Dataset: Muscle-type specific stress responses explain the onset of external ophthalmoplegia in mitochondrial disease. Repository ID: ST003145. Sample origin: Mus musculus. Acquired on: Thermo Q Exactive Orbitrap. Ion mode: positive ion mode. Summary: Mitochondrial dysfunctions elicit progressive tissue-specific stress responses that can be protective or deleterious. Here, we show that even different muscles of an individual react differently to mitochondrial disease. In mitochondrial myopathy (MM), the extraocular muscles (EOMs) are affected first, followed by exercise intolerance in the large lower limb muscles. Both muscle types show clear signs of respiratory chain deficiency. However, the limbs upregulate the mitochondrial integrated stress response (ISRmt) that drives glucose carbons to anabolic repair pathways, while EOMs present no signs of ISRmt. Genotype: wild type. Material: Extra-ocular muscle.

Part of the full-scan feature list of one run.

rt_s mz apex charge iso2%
453 119.090 2.6e7 - -
455 137.046 3.2e8 1 -
455 176.139 5.0e6 1 -
455 138.043 4.1e6 - -
456 118.086 5.8e8 - -
456 58.065 4.6e6 - -
456 400.182 4.4e6 1 -
456 119.083 2.6e6 - -
457 538.172 1.1e7 - -
457 235.165 3.8e6 1 -
457 59.073 2.9e6 - -
457 137.040 2.7e6 - -
458 118.083 4.0e6 - -
459 119.090 3.5e7 1 -
459 118.091 4.4e6 - -
459 83.060 4.3e6 - -
459 120.090 2.9e6 - -
461 138.049 2.0e7 - -
461 138.043 5.3e6 1 -
462 59.073 2.6e6 - -
463 150.058 2.7e7 - -
463 137.041 3.8e6 - -
465 137.046 3.6e8 - -
465 537.169 5.0e7 - -
465 119.090 2.0e7 - -
465 164.092 1.2e7 - -
466 269.088 1.6e8 1 -
468 137.051 2.8e6 - -
470 139.050 5.1e7 - -
470 150.058 4.7e7 1 4
470 418.139 3.7e6 1 -
470 137.041 3.3e6 - -
471 327.141 4.4e6 1 -
471 58.065 2.5e6 - -
471 157.061 2.4e6 1 -
471 151.062 2.4e6 - -
472 133.032 1.6e7 1 5
472 61.040 3.6e6 - -
472 104.053 3.1e6 1 -
473 59.061 2.3e7 - -
478 59.061 2.6e7 - -
478 222.125 3.3e6 - -
479 139.050 8.6e7 1 -
479 61.040 3.1e6 - -
483 248.149 6.0e7 1 1
484 59.061 3.1e7 - -
486 201.052 1.3e7 1 1
489 59.061 3.4e7 - -
489 138.055 2.1e7 1 -
491 59.061 3.7e7 - -
493 188.071 2.1e7 - -
493 138.049 7.1e6 - -
493 132.102 6.5e6 - -
493 174.185 4.8e6 1 -
493 206.100 3.5e6 1 -
493 241.154 3.3e6 1 -
493 138.066 2.5e6 1 -
493 140.054 2.4e6 - -
494 59.061 3.9e7 - -
494 104.071 4.6e6 - -
495 138.055 8.4e7 - -
495 473.178 6.0e6 1 4
497 59.061 4.2e7 - -
498 205.097 3.0e7 - -
498 189.074 2.4e6 1 -
500 138.055 1.1e8 1 -
500 74.096 5.2e6 1 -
500 104.071 5.1e6 - -
502 133.032 2.4e6 - -
505 59.061 5.0e7 - -
507 224.113 2.3e6 1 -
507 132.102 2.3e6 - -
508 59.061 5.1e7 - -
509 83.060 3.0e6 - -
511 59.061 5.0e7 - -
512 104.071 8.0e6 - -
512 112.050 3.0e6 - -
513 59.061 5.3e7 - -
518 59.061 5.6e7 1 -
518 112.050 4.9e6 1 -
519 104.071 2.3e7 1 -
519 244.093 1.7e7 1 1
519 487.178 1.2e7 1 4
520 59.061 5.9e7 1 -
521 59.061 6.3e7 1 -
521 74.096 6.0e6 - -
521 72.081 3.4e6 - -
521 83.060 3.3e6 - -
524 59.061 6.1e7 - -
526 116.107 4.2e7 - -
528 83.060 2.6e6 - -
529 72.081 3.2e7 1 -
531 118.086 1.4e8 1 -
533 130.086 1.5e7 - -
534 58.065 1.7e7 - -
534 198.124 3.4e6 1 -
535 72.081 2.8e7 - -
536 104.071 9.7e6 - -
536 74.096 6.7e6 - -
536 83.060 3.0e6 - -
